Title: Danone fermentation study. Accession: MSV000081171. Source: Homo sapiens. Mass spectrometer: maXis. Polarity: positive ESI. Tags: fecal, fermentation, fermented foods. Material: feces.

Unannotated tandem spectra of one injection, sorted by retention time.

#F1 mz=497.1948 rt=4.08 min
masses: [79.0507,93.0658,117.0633,131.0487,143.0774,147.1195,257.1131,259.0955,261.1091,262.1147,279.1230,301.1524,317.0928,317.1350,337.0973,377.1572,393.2323,413.1739,437.1774,463.1249,494.2429,497.1993]
heights: [20,24,29,24,20,22,22,82,1000,127,24,23,22,63,20,22,22,21,46,23,23,243]

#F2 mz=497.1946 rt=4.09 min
masses: [117.0728,158.9650,175.1125,225.0387,235.1274,242.1069,259.0627,259.0921,260.0978,261.0757,261.1079,262.1109,267.1467,322.1332,331.1526,337.1090,377.1549,437.1756,444.3084,494.2417,495.3050,497.1997]
heights: [61,29,143,45,33,33,44,148,49,30,1000,84,30,30,32,41,48,98,33,37,35,655]

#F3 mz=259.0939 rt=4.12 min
masses: [205.0598,259.0924]
heights: [5,1000]

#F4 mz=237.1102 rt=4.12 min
masses: [77.0394,81.0697,82.0702,97.0646,97.0978,105.0338,106.0357,115.0763,117.0901,125.0956,137.1008,159.1172,163.0758,168.1957,170.9295,188.1057,189.0445,191.1040,212.9727,221.1545,227.0578,227.1390]
heights: [41,46,35,72,44,483,41,915,93,106,44,72,1000,67,48,46,61,46,44,41,54,59]

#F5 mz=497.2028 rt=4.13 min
masses: [129.0565,157.1003,175.1101,202.0816,251.0966,259.0431,259.0943,260.0959,261.1097,262.1147,263.1560,265.0232,274.0822,281.0686,307.1975,317.1353,337.1057,437.1841,461.2962,473.1906,495.2203,497.1972]
heights: [14,14,23,13,14,15,1000,152,383,60,24,14,14,13,16,14,42,31,24,13,59,118]

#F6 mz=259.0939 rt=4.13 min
masses: [259.0941]
heights: [1000]

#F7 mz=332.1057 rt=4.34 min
masses: [99.0755,110.1054,139.9754,140.0142,141.0148,142.0064,149.0595,150.0614,155.1047,177.0289,178.0324,195.0408,218.0994,276.0406,278.2188,295.2254,296.0883,313.2003,314.2677,329.1055,330.1949,332.1069]
heights: [10,11,11,160,14,19,297,48,14,252,24,24,11,28,11,16,11,20,36,13,11,1000]

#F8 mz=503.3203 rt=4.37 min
masses: [95.0490,105.0710,127.1103,129.0570,131.0341,143.0568,149.0607,150.1008,157.0995,159.1081,168.0240,175.1494,227.1347,233.0798,261.1092,322.2612,349.1652,365.1555,441.2120,459.0587,501.2678,503.3182]
heights: [137,83,64,66,85,76,83,87,85,66,66,83,64,189,182,118,66,73,76,69,71,1000]

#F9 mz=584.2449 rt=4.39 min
masses: [116.0554,140.0646,143.0835,179.1194,183.1197,275.0674,277.1560,283.1349,285.3486,335.1381,338.1021,355.0229,403.1753,463.2019,464.1949,523.2195,524.2234,563.7172,567.5610,581.2588,582.2868,584.2427]
heights: [111,178,248,126,170,189,111,211,115,144,130,126,218,667,167,1000,367,115,122,115,267,718]

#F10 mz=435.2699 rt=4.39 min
masses: [192.0757,196.1329,209.1090,217.0187,231.0938,235.0806,257.8246,287.1267,291.1133,295.0803,298.2376,301.2273,317.1750,329.0237,335.1937,351.1806,375.0020,389.0701,418.2917,433.2161,433.2498,435.2699]
heights: [37,44,47,56,53,36,61,47,67,44,53,44,64,55,39,42,65,47,40,206,165,1000]

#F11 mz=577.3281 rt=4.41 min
masses: [136.0917,156.0927,184.1344,189.1252,192.8948,223.1503,227.1294,240.0853,248.2015,261.1085,262.1126,267.1597,336.8457,337.0607,337.1037,338.1102,339.1069,365.1347,373.1213,423.2644,484.2817,575.3704]
heights: [59,44,33,37,40,37,78,43,37,476,60,64,41,60,1000,276,80,212,38,45,37,37]

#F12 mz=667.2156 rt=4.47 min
masses: [121.0303,140.0723,141.0513,144.0754,303.1527,316.8427,335.1796,336.1476,337.1051,338.1092,339.1829,345.1716,353.1000,354.1049,355.1035,361.0922,427.6757,524.0620,541.2916,542.2282,563.7716,664.3975]
heights: [16,18,22,15,23,16,22,22,411,73,26,20,1000,143,32,19,21,17,16,17,17,26]

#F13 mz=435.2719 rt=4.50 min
masses: [97.0672,133.0330,138.0890,143.1060,227.1367,233.7371,235.0363,247.2510,249.1083,253.0452,305.1780,312.8394,319.1946,333.2011,335.1477,337.1101,342.2395,368.8148,390.2067,433.2202,433.2606,435.2773]
heights: [65,53,55,51,59,65,57,55,63,57,63,51,94,53,70,67,59,59,63,168,202,1000]

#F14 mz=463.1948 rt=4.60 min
masses: [123.0413,133.1027,149.0615,183.0252,189.1715,212.1102,213.0814,233.0407,233.1549,245.1369,249.1216,291.0266,292.1063,306.1846,319.2079,338.2557,363.1820,433.0287,446.2628,461.1394,461.2192,463.1905]
heights: [38,38,43,40,65,64,45,53,40,40,50,72,48,40,45,57,40,43,48,65,132,1000]

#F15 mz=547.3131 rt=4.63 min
masses: [121.1045,125.0956,135.0405,140.0699,149.0610,164.8923,189.1111,227.1256,233.0791,246.1604,336.2215,337.1040,338.1051,359.2143,373.2280,387.2128,416.0791,431.2534,529.3024,530.3091,545.3593,547.3143]
heights: [65,60,50,88,57,66,97,144,145,51,69,1000,255,89,50,63,51,60,85,142,81,65]

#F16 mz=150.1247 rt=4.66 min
masses: [105.0335,108.0578,132.0005,132.9839,134.0920,135.1062,136.0380,147.0004,150.1278]
heights: [119,31,16,11,21,99,14,22,1000]

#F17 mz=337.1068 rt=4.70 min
masses: [90.9748,107.0872,118.0610,159.1168,161.8395,179.0694,195.1097,241.0579,250.8572,264.1396,269.1357,270.1380,281.0009,291.1090,298.1619,317.2128,335.1432,335.2168,337.1055]
heights: [6,5,6,5,8,5,6,5,8,6,66,10,5,8,7,9,8,105,1000]

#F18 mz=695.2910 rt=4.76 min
masses: [120.1145,155.0863,169.0993,179.0025,185.0988,191.0885,193.1017,254.1642,340.6573,351.2153,365.1298,371.2087,381.1963,396.9872,515.2186,614.1526,627.5980,635.2626,636.2659,637.8473,687.2260,695.2935]
heights: [89,124,118,76,71,97,76,76,76,87,108,124,79,79,100,97,103,211,100,97,89,1000]

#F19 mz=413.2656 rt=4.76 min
masses: [101.0635,183.1185,201.0456,223.1312,227.1282,254.1297,291.1739,294.9944,297.1115,303.0432,307.1799,314.9872,315.9523,330.2149,342.2125,352.2280,361.2899,386.1768,391.4816,393.2666,411.2766,413.2607]
heights: [57,82,101,79,73,60,60,71,54,87,84,79,68,68,68,87,73,65,73,152,128,1000]

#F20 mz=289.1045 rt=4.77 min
masses: [91.0555,95.0888,127.0780,135.0844,141.0913,148.1306,156.1089,168.9860,212.1119,219.0892,229.0343,246.1112,249.0592,253.2062,271.2191,289.1041]
heights: [44,88,66,46,44,78,48,32,72,62,68,143,46,46,40,1000]

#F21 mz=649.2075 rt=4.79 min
masses: [140.1180,181.1105,227.1294,245.1394,295.2296,335.0899,335.2275,336.1009,337.0471,337.1036,337.2354,338.1068,339.1164,366.1136,389.1358,464.2856,543.6484,593.3249,593.9485,645.3971,647.3218,647.3839]
heights: [18,24,28,18,19,184,22,40,19,1000,25,106,26,18,21,20,23,19,22,19,25,26]

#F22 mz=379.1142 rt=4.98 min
masses: [83.0213,95.0475,95.0878,121.0700,198.9113,203.1233,213.1121,225.0846,225.1054,230.1029,248.1345,260.9526,261.0643,262.0638,263.0238,263.0794,277.1239,331.2292,345.1513,350.9164,377.2227,379.1177]
heights: [35,38,47,38,44,41,33,35,43,46,40,70,32,63,46,33,38,40,32,40,100,1000]

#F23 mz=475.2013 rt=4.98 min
masses: [80.0236,149.0595,163.0759,193.0565,193.0886,200.0488,221.1234,237.0663,240.0715,257.1015,261.1091,261.1402,355.1695,359.1194,361.1948,413.2640,415.1971,415.2665,433.1881,443.1984,472.2479,473.2570]
heights: [142,635,1000,202,176,155,142,159,142,305,232,137,163,193,155,206,223,150,155,163,176,133]

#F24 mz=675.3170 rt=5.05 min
masses: [118.8658,139.0727,151.1155,163.0707,215.0207,270.1261,337.1002,338.1112,353.2021,365.1394,365.2359,366.1458,393.1718,420.8412,437.0997,437.1935,438.1928,439.2021,587.5725,600.0253,605.1547,623.3083]
heights: [17,18,18,21,21,18,95,25,18,110,18,18,20,21,20,1000,218,22,28,29,21,21]

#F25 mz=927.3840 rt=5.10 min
masses: [129.0701,147.0786,169.1031,195.1135,245.9332,305.1866,366.2242,567.2637,627.2869,628.2824,679.9667,687.2951,747.3140,807.3529,810.3563,867.3680,868.3630,869.3695,922.9184,923.0167,924.0150,927.3856]
heights: [34,36,41,43,42,46,40,90,58,46,36,54,71,104,36,333,136,36,52,407,125,1000]

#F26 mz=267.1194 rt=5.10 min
masses: [123.0826,125.0941,127.1091,147.0791,150.0990,197.0067,201.0818,202.0600,205.9973,211.0586,222.1015,230.9652,231.0471,231.1349,245.0439,249.1463,249.1797,251.2048,267.1201]
heights: [75,71,39,64,78,68,71,55,48,208,57,73,68,48,48,62,41,43,1000]

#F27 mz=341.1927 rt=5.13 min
masses: [95.0868,105.0340,132.0301,148.0729,152.1130,163.0734,189.0035,189.1094,209.1361,221.1562,228.1461,245.0667,261.1078,265.1357,266.8716,271.0905,273.9062,309.1277,325.1108,339.1140,339.2128,341.1931]
heights: [37,118,39,41,47,460,69,58,41,41,54,39,42,39,42,41,56,58,42,167,80,1000]

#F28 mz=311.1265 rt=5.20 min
masses: [90.9759,105.0360,107.0868,127.0684,127.1134,142.9362,162.1371,173.1189,179.1113,186.9130,189.1132,195.1010,195.1371,215.0233,249.2236,251.1244,266.2091,275.1997,283.8950,291.1982,295.2248,311.1285]
heights: [57,123,75,80,57,326,64,108,82,57,57,64,57,67,64,67,59,64,67,123,211,1000]

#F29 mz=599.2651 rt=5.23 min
masses: [125.0603,133.0879,142.9390,149.0588,167.0721,169.0780,217.1784,261.1028,311.1267,312.1363,313.1211,334.8297,365.1350,366.1393,451.2594,551.3102,561.3853,596.3067,597.2801,597.3408,597.4401,599.2667]
heights: [100,103,211,100,76,89,78,132,873,100,184,84,154,97,95,81,84,127,84,184,78,1000]

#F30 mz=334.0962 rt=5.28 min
masses: [105.0332,149.0593,150.0630,151.0652,179.0016,197.0111,215.0233,334.0958]
heights: [86,1000,139,11,10,18,24,143]

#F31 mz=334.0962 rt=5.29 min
masses: [105.0333,106.0371,149.0595,150.0632,151.0656,179.0022,197.0113,215.0219,334.0960]
heights: [105,11,1000,144,10,16,25,34,198]

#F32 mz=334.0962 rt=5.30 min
masses: [105.0336,149.0593,150.0631,151.0660,160.9904,179.0020,197.0117,215.0231,285.0643,334.0960]
heights: [141,1000,143,14,13,23,38,46,15,302]

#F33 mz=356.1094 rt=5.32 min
masses: [105.0342,135.0404,145.1011,149.0601,160.9900,163.1556,197.0129,199.0603,200.9997,208.0533,215.0217,217.0578,226.1138,277.2155,281.1078,285.0626,289.2231,291.2294,311.0803,321.2490,354.0756,356.1069]
heights: [305,22,23,1000,42,30,40,41,23,26,113,28,26,36,24,27,27,46,57,29,22,284]

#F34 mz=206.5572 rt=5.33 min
masses: [85.0644,95.0475,105.0337,106.0449,136.9687,150.0128,150.9833,160.9894,161.1394,163.9872,165.0934,165.1132,179.0031,194.1340,195.0506,195.2061,197.0145,204.0529]
heights: [50,61,1000,50,63,94,88,61,92,77,48,39,142,53,219,70,212,48]

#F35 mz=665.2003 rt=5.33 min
masses: [149.0617,334.1085,337.1045,338.1092,339.1067,351.0799,351.1186,351.2121,352.1274,353.0778,353.1740,354.0834,355.0787,355.2155,356.0844,356.2171,369.2059,373.1844,373.2279,391.2375,508.3113,663.2901]
heights: [35,19,1000,219,76,79,65,48,26,323,22,41,42,60,19,18,21,23,108,54,24,30]

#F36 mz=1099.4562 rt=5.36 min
masses: [145.0823,161.0939,199.1563,207.1101,209.1350,390.0847,417.2414,471.2912,597.3137,619.2855,679.3116,740.3274,799.3411,859.3538,919.3908,920.3830,921.4194,979.4248,980.4203,1039.4443,1040.3976,1099.4570]
heights: [31,55,29,30,28,30,33,29,35,30,48,43,44,45,110,45,38,55,37,84,30,1000]

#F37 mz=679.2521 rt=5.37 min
masses: [172.2171,211.1686,244.7563,263.2391,337.1022,338.1078,361.2307,362.2000,362.2372,363.1217,363.1833,365.1369,365.2221,365.2633,366.1380,367.1483,369.1656,384.1716,469.0238,484.2357,676.3760,677.4453]
heights: [18,18,17,23,650,106,21,25,36,29,20,1000,30,17,213,19,20,18,18,17,18,123]

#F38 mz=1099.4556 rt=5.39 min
masses: [183.1176,193.0973,213.1242,233.1230,335.2054,337.1033,337.1822,417.2439,478.2564,535.7379,657.3212,679.3127,740.3240,799.3368,859.3781,919.3910,979.4168,980.4130,981.4240,1039.4257,1040.4587,1099.4541]
heights: [38,44,39,39,38,72,48,66,57,45,40,38,39,48,83,86,109,103,38,177,90,1000]

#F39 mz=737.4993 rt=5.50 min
masses: [87.0500,150.0660,186.9201,223.0946,225.1376,292.9785,317.2086,335.1402,337.1008,343.2044,411.2522,417.1485,421.2288,430.2032,493.2408,506.3005,566.5547,674.2977,734.3117,735.3228,735.4288,737.5073]
heights: [21,18,15,16,21,18,14,16,15,17,15,18,20,17,21,15,16,19,43,16,31,1000]

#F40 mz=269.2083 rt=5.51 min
masses: [97.1022,99.0442,126.0291,174.1275,195.1350,197.0652,205.1928,209.1493,210.7846,231.0502,251.2004,259.1390,267.1567,269.2086]
heights: [89,61,68,84,58,42,50,84,76,45,113,61,58,1000]

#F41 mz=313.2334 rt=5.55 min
masses: [79.0488,95.0507,105.0326,135.0810,149.0230,149.0595,150.0639,193.1231,212.1322,229.0730,233.1458,247.2046,252.8404,253.1414,254.1387,275.2047,279.2331,280.2477,285.0685,293.2097,294.2130,313.2336]
heights: [14,29,107,16,22,989,33,18,15,20,15,21,21,88,19,19,14,17,14,217,133,1000]

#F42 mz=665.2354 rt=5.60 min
masses: [175.8448,335.1249,337.0497,337.1047,338.1064,339.1073,351.1200,352.1244,353.1253,622.0164,663.3453,663.4343]
heights: [11,41,28,726,144,17,1000,231,36,10,14,31]

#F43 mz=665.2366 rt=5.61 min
masses: [99.0995,133.0950,134.9965,334.2550,335.1310,337.1042,337.1633,338.1115,338.1542,339.1111,351.1198,352.1227,353.1236,357.1418,369.1259,391.7255,490.1493,525.8978,586.9551,599.3030,661.6387,663.4332]
heights: [11,13,11,14,19,848,12,127,13,38,1000,239,41,13,11,11,12,11,12,12,30,52]

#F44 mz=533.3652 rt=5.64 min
masses: [80.9464,124.0800,147.0761,149.0580,151.0741,161.1365,193.0804,207.1378,217.1507,262.1894,317.9545,377.0782,378.1936,384.2242,397.1791,417.0813,500.2419,530.3595,531.3204,531.3752,531.7691,533.3687]
heights: [25,44,23,167,21,21,43,28,25,25,23,24,25,32,22,30,36,37,25,92,23,1000]

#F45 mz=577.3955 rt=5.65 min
masses: [87.0448,130.0957,149.0562,177.1162,227.1296,237.1515,261.1118,282.1652,337.1016,338.1073,351.1378,357.1433,365.1389,371.1619,447.2497,454.8194,546.7648,570.7083,575.2433,575.3177,575.3544,577.3914]
heights: [37,41,82,95,55,41,356,46,740,99,42,39,124,55,39,39,42,39,41,42,44,1000]

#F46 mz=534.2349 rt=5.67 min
masses: [85.1028,105.0327,133.0883,149.0591,150.0622,151.1166,176.0899,193.0842,233.0754,307.1201,308.1227,319.2549,347.1136,351.1449,392.2394,417.1528,475.7988,517.2932,531.3635,532.3172,532.3770,534.2342]
heights: [48,83,51,1000,87,42,48,193,63,468,44,46,47,106,46,46,48,44,130,43,65,47]

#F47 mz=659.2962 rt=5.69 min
masses: [166.0881,177.1140,221.1902,267.0167,289.1229,337.1065,338.1156,345.1800,346.1851,347.1552,348.1986,375.2237,381.9388,392.2008,421.1687,447.6985,504.8180,522.2642,655.7592,657.3305,657.3749,657.6789]
heights: [22,31,25,20,36,178,29,1000,222,29,20,20,24,22,20,24,23,28,21,25,21,24]

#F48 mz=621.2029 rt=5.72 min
masses: [81.0678,87.0429,133.0867,167.0691,181.0694,243.1231,251.1405,252.1338,261.1202,300.1736,320.6745,337.1055,337.2003,338.1072,381.1203,518.8083,559.0654,576.0464,578.6691,581.0140,618.2039,619.3605]
heights: [51,50,111,43,45,45,41,41,43,41,55,1000,51,219,55,45,43,50,53,45,88,139]

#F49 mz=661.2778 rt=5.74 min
masses: [114.8905,181.0870,232.1321,235.0327,289.1197,291.0984,337.0519,337.1037,338.1031,343.2293,345.1763,346.1855,347.1568,348.1591,357.1532,362.2337,365.1302,393.2152,477.2059,538.3174,597.2493,600.6186]
heights: [40,39,40,38,40,96,56,282,65,40,197,50,1000,181,42,38,50,53,39,39,48,42]

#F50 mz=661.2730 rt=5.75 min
masses: [188.0938,210.1220,235.0368,279.1590,291.0853,291.1016,293.1642,337.1045,345.1801,346.1998,347.1596,348.1072,348.1632,349.2291,365.1390,394.2206,440.2441,449.2819,523.2426,567.7687,659.3895,659.4337]
heights: [43,54,51,46,79,94,45,583,162,97,1000,48,188,68,78,61,59,45,45,46,46,74]

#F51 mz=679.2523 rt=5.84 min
masses: [335.2145,337.1039,338.1076,339.1043,365.1357,366.1376,367.1429,676.4052,676.9052,677.4072]
heights: [12,1000,177,24,515,109,18,49,35,16]

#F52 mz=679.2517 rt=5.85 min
masses: [337.0401,337.1055,338.1093,339.1140,365.1373,366.1397,367.1404,676.4045,676.9086,677.4131]
heights: [19,1000,185,24,512,129,11,100,53,18]

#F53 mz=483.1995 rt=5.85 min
masses: [110.0622,145.1022,155.1068,216.0296,237.1646,261.1103,277.0020,289.9235,301.2280,313.2640,326.6860,339.2800,340.3056,415.3160,423.1399,440.2563,459.4963,480.2147,480.3149,481.2183,481.2906,483.1983]
heights: [60,61,54,77,60,152,56,56,75,79,63,150,65,67,56,115,54,65,67,357,94,1000]

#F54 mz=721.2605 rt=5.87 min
masses: [105.0330,115.0528,163.0750,164.0864,182.0942,246.1500,281.1559,284.8946,339.1905,351.1866,364.2118,365.0659,365.1355,366.1398,378.2274,379.1135,380.1192,381.1170,407.1487,514.7474,530.2521,719.4042]
heights: [20,20,193,26,24,22,22,22,28,28,22,40,1000,282,35,421,170,23,28,22,23,37]

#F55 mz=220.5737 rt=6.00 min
masses: [105.0340,106.0360,119.0849,123.1213,133.1056,150.9821,160.9888,163.0727,169.0000,173.0506,179.0037,188.1186,191.0554,196.0207,197.0125,209.0633,209.2417,210.0292,215.0235,215.1510,217.0192,218.0724]
heights: [1000,132,73,52,85,95,87,218,61,71,173,50,54,52,270,300,73,64,319,61,64,123]

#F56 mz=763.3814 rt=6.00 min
masses: [146.9820,165.0828,203.0421,215.0225,221.0516,321.1453,322.1523,365.1370,366.1411,399.1087,417.2292,418.2346,419.1777,420.9823,421.2331,422.2366,423.0958,423.1406,423.2407,425.0880,427.1159,436.0811]
heights: [20,12,12,13,29,57,20,304,43,24,15,17,12,11,1000,235,24,12,29,11,26,11]

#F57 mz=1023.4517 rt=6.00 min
masses: [339.1602,339.1908,340.1633,343.2247,344.2332,355.2199,365.0583,365.1370,366.1379,367.1441,675.2860,676.2473,676.2886,677.2960,678.2801,679.3583,681.3077,682.2494,682.3102,683.3146,684.3271,1021.6302]
heights: [166,70,57,19,13,18,18,1000,163,19,17,14,21,40,17,40,224,17,97,38,16,18]

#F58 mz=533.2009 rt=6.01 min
masses: [105.0333,160.9907,163.0753,164.0779,179.0030,197.0142,215.0220,218.0716,249.0933,261.0757,301.1100,319.0511,362.1286,363.1301,364.1256,381.1011,399.1102,400.1140,503.1381,504.1384,521.1518,522.1632]
heights: [114,19,182,29,32,27,46,11,15,16,47,19,1000,115,21,15,69,19,150,52,49,15]

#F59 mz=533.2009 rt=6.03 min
masses: [105.0339,160.9903,163.0753,164.0785,179.0014,197.0111,215.0216,277.0777,301.1055,319.0451,362.1288,363.1301,364.1251,381.0963,399.1102,400.1139,503.1348,504.1397,505.1434,521.1069,521.1476,522.1489]
heights: [141,19,177,31,27,38,17,20,49,36,1000,91,22,19,110,15,118,27,21,26,55,33]

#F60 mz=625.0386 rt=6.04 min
masses: [85.1029,89.0591,102.0679,121.0636,124.0806,133.0850,166.0920,177.1131,188.0996,254.1444,276.1550,291.2364,311.2049,365.1356,366.1393,367.1435,407.2034,451.2325,617.7187,623.0466,623.3831,625.0353]
heights: [42,90,49,57,58,109,43,77,38,36,37,47,43,976,229,84,36,35,41,226,256,1000]

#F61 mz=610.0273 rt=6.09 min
masses: [89.0604,133.0855,144.0780,166.0915,177.1135,188.1017,210.1137,221.1401,232.1288,247.2039,254.1424,291.2294,407.2023,451.2258,495.2582,565.9962,602.7006,603.0353,603.3718,608.0235,608.3724,610.0258]
heights: [110,101,60,39,47,39,29,27,29,34,28,34,48,32,27,29,24,39,34,43,169,1000]

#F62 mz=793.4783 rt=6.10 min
masses: [87.0451,89.0597,121.0644,133.0853,144.0766,177.1112,199.1242,221.1377,247.2053,265.1638,291.2329,309.1890,407.2009,451.2310,595.3307,683.3796,750.4174,750.9225,782.9930,791.0004,791.4964,793.4764]
heights: [15,51,18,51,16,30,12,11,32,18,23,10,13,15,12,10,22,14,18,247,204,1000]

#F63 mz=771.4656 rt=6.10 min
masses: [85.1021,87.0452,89.0601,121.0652,133.0853,177.1131,199.1259,221.1386,247.2046,265.1629,271.1520,291.2302,451.2330,463.2571,507.2857,728.4080,728.9100,760.4735,760.9708,768.9857,769.4863,771.4640]
heights: [14,25,52,12,74,50,12,22,33,17,11,27,20,11,12,32,18,20,22,246,262,1000]
